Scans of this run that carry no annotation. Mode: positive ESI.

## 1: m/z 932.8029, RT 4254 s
peak_mz	norm. int.
585.664	4.40
587.715	100.00
611.709	9.54
633.637	5.23
635.682	14.66
647.649	5.57
649.691	7.03
651.689	4.99
897.979	4.74
915.947	98.73

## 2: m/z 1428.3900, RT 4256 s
peak_mz	norm. int.
325.042	19.07
327.113	18.95
341.138	46.17
342.231	12.32
343.092	24.66
355.236	71.44
356.134	64.16
357.212	44.31
415.109	12.16
429.143	96.48
430.254	100.00
431.306	67.43
432.498	38.18
433.344	12.73
503.284	22.56
504.199	44.19
505.230	57.32
506.234	32.54
578.213	13.49
1098.912	10.42
1395.552	19.76
1410.323	14.26

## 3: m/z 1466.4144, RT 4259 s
peak_mz	norm. int.
353.430	19.70
793.076	14.26
818.671	20.43
836.067	18.74
840.727	22.06
861.042	27.32
864.897	25.12
938.361	28.69
1075.051	28.42
1200.482	18.31
1328.419	29.96
1335.662	13.12
1350.746	15.09
1388.176	20.10
1391.624	26.93
1407.244	18.58
1423.334	12.61
1431.511	20.26
1435.479	20.15
1449.022	37.23
1449.686	100.00
1450.547	23.38

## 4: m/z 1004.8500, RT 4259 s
peak_mz	norm. int.
653.686	7.86
654.680	16.28
655.680	18.04
656.683	5.18
657.709	5.43
681.679	4.31
682.708	10.68
683.702	10.65
703.753	4.55
704.709	10.85
705.695	13.40
970.052	5.35
987.996	100.00

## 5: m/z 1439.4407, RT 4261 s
peak_mz	norm. int.
295.121	33.62
296.109	7.94
297.072	4.26
369.172	100.00
370.217	50.20
371.259	26.10
443.245	6.22
769.840	9.72
777.909	4.03
815.014	7.65
836.865	4.51
1199.207	6.85
1208.330	5.61

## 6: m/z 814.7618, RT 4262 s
peak_mz	norm. int.
184.054	100.00
185.024	16.27
629.697	6.08
673.644	5.57
754.952	9.52
756.956	13.20
773.360	4.10
779.380	5.29
796.847	71.88
797.954	8.96

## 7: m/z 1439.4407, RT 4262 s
peak_mz	norm. int.
295.137	17.90
296.182	6.23
369.187	100.00
370.129	42.16
666.435	6.96
828.049	6.13
857.711	4.96
978.729	5.42
1335.491	6.62
1422.450	4.46

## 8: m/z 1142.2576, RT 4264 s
peak_mz	norm. int.
512.742	12.59
532.638	12.73
559.444	14.79
647.783	13.15
693.685	12.43
719.762	15.50
744.775	21.40
754.703	12.25
779.018	16.95
875.996	12.98
958.946	11.37
985.109	22.33
1026.198	11.03
1038.017	13.16
1044.396	23.36
1082.039	37.32
1083.172	16.04
1089.320	13.35
1114.482	12.09
1124.124	100.00
1124.876	22.67
1125.480	11.90

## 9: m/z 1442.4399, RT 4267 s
peak_mz	norm. int.
295.197	22.81
297.208	23.27
356.068	23.63
369.239	100.00
370.228	59.77
371.150	29.83
372.211	17.88
443.080	17.58
536.307	11.45
774.928	11.10
807.872	25.44
815.824	14.23
830.735	13.43
831.824	20.64
833.729	18.05
889.220	18.09
1130.483	16.55
1201.952	14.94
1260.507	11.41
1344.239	22.50
1409.660	11.40
1424.597	26.39

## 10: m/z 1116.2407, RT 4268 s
peak_mz	norm. int.
424.215	10.03
490.482	8.47
514.378	14.39
524.638	6.82
664.516	10.92
729.800	10.27
732.994	9.63
803.078	6.95
838.825	7.81
857.027	8.50
917.151	9.23
957.927	9.32
1054.177	10.42
1055.318	6.90
1057.993	6.71
1059.064	11.62
1064.068	10.61
1081.421	15.22
1085.110	23.47
1090.000	7.13
1099.212	100.00
1100.320	17.99

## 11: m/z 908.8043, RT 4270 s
peak_mz	norm. int.
561.677	15.86
587.692	34.91
611.702	13.50
891.905	100.00
892.585	5.43

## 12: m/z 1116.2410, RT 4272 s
peak_mz	norm. int.
263.258	10.61
291.119	8.66
461.465	11.95
501.830	7.58
504.528	7.49
614.112	8.45
730.709	10.89
761.726	11.61
831.230	7.79
863.984	13.80
919.853	9.24
1001.226	11.07
1029.327	11.21
1032.411	7.70
1058.275	21.83
1072.551	14.11
1080.062	18.57
1081.076	8.17
1084.327	13.97
1098.350	100.00
1099.287	34.61
1108.171	18.91

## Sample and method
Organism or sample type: Mus musculus; MERS coronavirus
MS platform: LTQ Orbitrap Velos
Study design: Lipidomics of lungs from hDPP4 transgenic mice infected with mouse-adapted icMERS-CoV at two doses, compared with mock-infected controls, sampled on days 2, 4 and 7. The study is part of a multi-omics compendium of host responses to viral infection.
Sample: time: day 7; material: lung; dose: 5x10^6 pfu; method: lipidomics LC-MS/MS positive mode, LTQ Orbitrap Velos, HSS T3; strain: C57BL/6J-hDPP4; treatment: icMERS-CoV MA1 infection, 5x10^6 pfu
Title: Mouse lung lipidome response to an icMERS coronavirus MM001
MassIVE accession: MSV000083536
